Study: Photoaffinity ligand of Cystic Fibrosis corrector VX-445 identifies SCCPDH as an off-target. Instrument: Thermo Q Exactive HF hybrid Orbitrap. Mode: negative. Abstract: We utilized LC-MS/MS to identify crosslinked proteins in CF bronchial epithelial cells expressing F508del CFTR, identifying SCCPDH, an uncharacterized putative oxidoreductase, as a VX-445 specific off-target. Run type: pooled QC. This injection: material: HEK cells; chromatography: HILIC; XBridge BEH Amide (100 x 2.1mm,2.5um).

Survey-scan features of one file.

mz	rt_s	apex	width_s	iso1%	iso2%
187.047	239	2.6e4	19	-	-
139.984	240	1.5e5	13	-	-
144.102	240	5.9e4	7	-	-
214.033	240	4.8e4	5	-	-
147.049	240	4.5e4	5	-	-
223.020	240	3.9e4	18	-	-
102.056	240	3.0e4	4	-	-
106.041	240	1.5e5	1	-	-
134.047	240	1.5e5	20	-	-
107.025	240	5.9e4	20	-	-
142.992	240	2.9e4	22	-	-
136.862	241	8.3e4	19	-	-
273.017	241	6.0e4	18	-	-
146.987	241	5.0e4	27	-	-
337.029	241	4.0e4	19	-	-
127.001	241	4.4e4	17	-	-
333.018	241	3.7e4	22	-	-
209.004	241	6.3e4	18	-	-
128.996	241	4.1e4	20	-	-
144.041	241	5.7e4	19	-	-
257.005	241	2.9e4	28	-	-
214.994	242	2.9e4	22	-	-
269.006	242	2.7e4	19	-	-
176.998	242	5.1e4	20	-	-
170.987	243	6.2e4	97	-	-
146.938	243	8.6e4	32	-	-
160.841	243	7.9e4	7	-	-
162.839	243	7.2e4	7	-	-
305.023	243	3.9e4	20	-	-
159.007	244	3.4e4	17	-	-
146.965	245	5.6e4	5	-	-
165.076	246	3.6e4	5	-	-
361.094	248	4.6e4	8	-	-
407.037	249	4.6e4	9	-	-
416.992	249	3.1e4	8	-	-
339.049	249	1.9e5	9	14	-
106.041	249	5.0e4	1	-	-
385.055	249	4.5e4	7	15	-
633.101	249	4.0e4	7	28	-
189.040	250	6.2e4	6	-	-
383.076	250	3.0e4	8	-	-
334.058	250	1.0e5	8	19	-
469.781	251	3.1e4	50	-	-
542.134	252	2.6e4	6	-	-
565.113	252	1.4e5	7	25	5
815.202	252	3.6e4	6	-	-
837.184	252	2.8e4	5	40	-
432.131	253	3.9e4	3	-	-
132.867	254	1.9e5	2	-	-
187.861	254	5.0e4	2	-	-
189.858	254	3.6e4	2	-	-
433.900	254	3.6e4	2	-	-
315.833	254	5.1e4	2	-	-
601.090	254	4.7e4	3	24	-
431.903	254	3.5e4	2	-	-
329.020	255	8.8e4	3	9	27
317.830	255	4.4e4	2	-	-
299.866	255	3.6e4	1	-	-
623.072	255	2.6e4	3	-	-
205.839	255	2.0e5	1	-	-
160.061	255	1.8e5	7	9	-
196.811	256	1.8e5	1	-	-
213.889	256	8.9e4	3	-	-
106.041	256	6.2e4	1	-	-
439.684	256	3.2e4	2	-	-
467.715	256	3.0e4	1	-	-
441.681	256	2.9e4	2	-	-
123.877	256	2.9e4	3	-	-
364.997	256	3.0e4	4	-	-
469.713	256	2.8e4	1	-	-
181.837	257	2.0e5	3	-	-
197.802	257	1.2e5	3	-	-
579.108	257	2.3e5	4	27	29
209.833	257	2.0e5	3	-	-
179.840	257	1.9e5	3	-	-
163.846	257	7.1e4	3	-	-
215.886	257	6.2e4	3	-	-
183.834	257	6.1e4	3	-	-
129.867	257	4.9e4	2	-	-
217.865	257	4.6e4	3	-	-
203.844	257	4.2e4	6	-	-
136.892	257	4.1e4	2	-	-
211.831	257	2.9e4	2	-	-
161.849	257	7.0e4	3	-	-
199.035	257	3.4e4	2	-	-
165.843	257	3.1e4	2	-	-
149.045	257	2.9e4	6	-	-
199.799	257	5.4e4	2	-	-
270.065	258	1.8e5	14	20	-
215.868	258	7.4e4	3	-	-
150.886	258	3.4e4	6	-	-
153.868	258	1.4e5	2	-	-
118.000	258	7.0e4	3	-	-
261.088	258	2.8e4	8	-	-
267.074	258	2.0e5	5	-	-
116.003	258	1.0e5	3	-	-
199.799	258	6.1e4	6	-	-
168.077	258	3.8e4	4	-	-
297.065	258	2.7e4	3	-	-
197.811	258	2.6e5	2	-	-
197.814	258	1.2e5	1	-	-
306.041	258	9.1e4	5	-	-
197.816	258	5.7e4	2	-	-
197.038	258	3.6e4	4	-	-
302.710	258	3.1e4	1	-	-
220.987	258	2.6e4	3	-	-
139.019	259	1.4e5	5	-	-
136.862	259	6.7e4	4	-	-
197.757	259	4.1e4	16	-	-
381.019	259	2.6e4	10	-	-
197.802	259	1.4e5	6	-	-
303.050	259	7.4e4	4	-	-
197.858	259	3.6e4	17	-	-
213.879	259	2.6e4	2	-	-
221.903	259	1.1e5	17	-	-
317.007	259	4.9e4	9	-	-
128.891	259	2.7e4	6	-	-
197.813	259	1.4e5	16	-	-
199.810	259	6.7e4	2	-	-
197.800	259	6.4e4	4	-	-
170.833	259	5.8e4	2	-	-
334.997	259	3.9e4	14	-	-
197.796	259	3.5e4	5	-	-
201.040	259	3.4e4	5	-	-
162.834	260	3.7e4	2	-	-
152.883	260	3.3e4	4	-	-
252.994	260	5.5e4	5	-	-
202.802	260	4.8e4	6	-	-
169.833	260	4.1e4	7	-	-
102.019	260	3.3e4	5	-	-
309.108	260	3.2e4	6	-	-
195.805	261	1.1e5	14	-	-
162.834	261	6.6e4	2	-	-
199.799	261	6.5e4	6	-	-
235.003	261	5.1e4	7	-	-
349.013	261	3.8e4	14	-	-
302.991	261	3.0e4	3	-	-
455.014	261	2.9e4	3	-	-
195.818	261	5.6e4	3	-	-
102.056	261	5.6e4	5	-	-
387.079	261	5.1e4	6	-	-
263.890	261	4.8e4	4	-	-
167.836	261	4.7e4	3	-	-
168.835	261	4.3e4	4	-	-
259.822	261	3.9e4	4	-	-
195.861	261	3.2e4	18	-	-
351.102	261	1.1e5	5	19	-
136.862	261	1.0e5	8	-	-
134.865	262	1.4e5	12	-	-
308.116	262	9.9e4	7	-	-
202.997	262	4.1e4	5	-	-
179.841	262	4.0e4	6	-	-
337.793	262	3.6e4	6	-	-
130.992	262	2.9e4	9	-	-
229.134	262	7.4e4	5	-	-
226.049	262	4.7e4	5	-	-
154.947	262	3.4e4	7	-	-
163.839	262	2.4e5	14	-	-
172.842	262	1.1e5	14	-	-
92.996	262	7.9e4	10	-	-
170.833	262	6.4e4	10	-	-
174.946	262	4.0e4	9	-	-
128.035	262	3.5e4	6	-	-
144.991	262	3.3e4	8	-	-
265.851	263	5.1e4	6	-	-
218.988	263	3.1e4	43	-	-
338.686	263	1.1e5	11	-	-
135.894	263	4.9e4	5	-	-
151.873	263	3.1e4	6	-	-
301.012	263	2.8e4	2	-	-
117.019	263	2.8e4	3	-	-
431.016	263	2.6e4	2	-	-
197.803	263	1.1e5	2	-	-
195.806	263	9.4e4	9	-	-
100.933	263	7.8e4	10	-	-
165.836	263	7.6e4	7	-	-
210.931	263	5.7e4	2	-	-
150.041	263	5.4e4	10	-	-
220.988	263	4.6e4	9	-	-
232.925	263	3.7e4	7	-	-
288.909	263	3.6e4	8	-	-
297.823	263	5.6e4	6	-	-
187.072	263	5.5e4	4	-	-
299.820	263	4.3e4	5	-	-
177.912	263	4.3e4	17	-	-
177.903	263	3.4e4	7	-	-
173.842	263	2.8e4	9	-	-
134.864	264	1.9e5	13	-	-
213.879	264	5.1e4	8	-	-
236.929	264	3.4e4	8	-	-
174.953	264	3.4e4	8	-	-
217.865	264	3.0e4	2	-	-
285.000	264	4.7e4	6	-	-
188.981	264	2.9e4	2	-	-
167.836	264	3.5e4	6	-	-
351.009	264	3.4e4	9	-	-
339.009	264	3.2e4	7	-	-
524.300	264	7.3e4	7	-	-
346.056	264	3.5e4	5	-	-
155.865	265	2.3e5	12	-	-
